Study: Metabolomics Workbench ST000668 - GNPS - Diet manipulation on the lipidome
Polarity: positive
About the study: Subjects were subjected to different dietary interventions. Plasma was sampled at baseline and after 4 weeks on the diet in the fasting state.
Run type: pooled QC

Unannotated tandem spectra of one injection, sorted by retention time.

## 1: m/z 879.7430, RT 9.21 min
184.0725 <556>
185.0765 <62>
522.4617 <42>
597.4840 <104>
599.5046 <42>
711.5627 <826>
711.6248 <223>
723.6360 <999>
725.5513 <110>
725.6370 <772>

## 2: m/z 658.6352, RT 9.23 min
149.0229 <999>
167.0338 <108>
209.0791 <31>
279.1593 <76>
360.3497 <57>
367.3340 <112>
391.2830 <179>
640.6249 <225>

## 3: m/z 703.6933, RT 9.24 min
184.0721 <58>
264.2673 <241>
360.3495 <78>
367.3341 <99>
369.3492 <431>
391.2821 <89>
640.6262 <326>
646.6462 <592>
664.6468 <721>
703.6944 <999>

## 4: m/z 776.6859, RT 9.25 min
88.1129 <181>
439.3777 <303>
491.4062 <79>
519.4394 <514>
524.4737 <58>
547.4742 <61>
734.6407 <93>
736.6423 <933>
747.6361 <999>
776.6836 <525>

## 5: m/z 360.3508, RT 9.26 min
57.0738 <109>
57.0815 <28>
61.0587 <31>
71.0894 <14>
85.1033 <12>
109.1052 <13>
111.1186 <22>
123.1150 <16>
163.0744 <172>
360.3514 <999>

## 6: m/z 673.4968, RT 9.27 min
243.2102 <36>
279.2293 <45>
360.3514 <154>
367.3313 <47>
369.3501 <999>
370.3538 <168>
371.3561 <99>
638.6113 <146>
647.4500 <53>
647.5699 <686>

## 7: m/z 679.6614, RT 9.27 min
360.3513 <161>
369.3500 <999>
370.3539 <341>
371.3583 <206>
638.6147 <327>
644.6372 <816>
647.4608 <79>
647.5735 <886>
661.6685 <238>
673.5809 <388>

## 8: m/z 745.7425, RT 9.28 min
88.1126 <175>
369.3506 <361>
644.6404 <33>
671.5693 <118>
679.6082 <75>
706.6093 <50>
716.5913 <75>
716.6898 <271>
741.5950 <999>
745.7376 <110>

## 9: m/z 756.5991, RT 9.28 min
355.2511 <82>
369.3496 <323>
671.5728 <119>
696.5787 <140>
706.6068 <74>
716.5847 <69>
716.6866 <253>
741.5946 <999>
745.7360 <212>
756.6008 <539>

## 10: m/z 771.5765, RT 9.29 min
355.2516 <131>
369.3488 <284>
671.5732 <143>
679.6155 <124>
696.5801 <232>
716.6861 <292>
741.5959 <999>
745.7382 <196>
756.6050 <853>
771.5764 <362>

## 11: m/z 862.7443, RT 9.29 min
549.4829 <170>
563.4636 <140>
565.4795 <146>
575.4990 <108>
589.4780 <217>
741.5960 <334>
756.6014 <290>
771.5833 <197>
845.7150 <98>
862.7429 <999>

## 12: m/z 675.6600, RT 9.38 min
360.3498 <581>
638.5757 <33>
640.6222 <999>
641.6854 <36>
641.9082 <40>
642.2760 <109>
642.4725 <37>
658.6349 <60>
675.6600 <203>
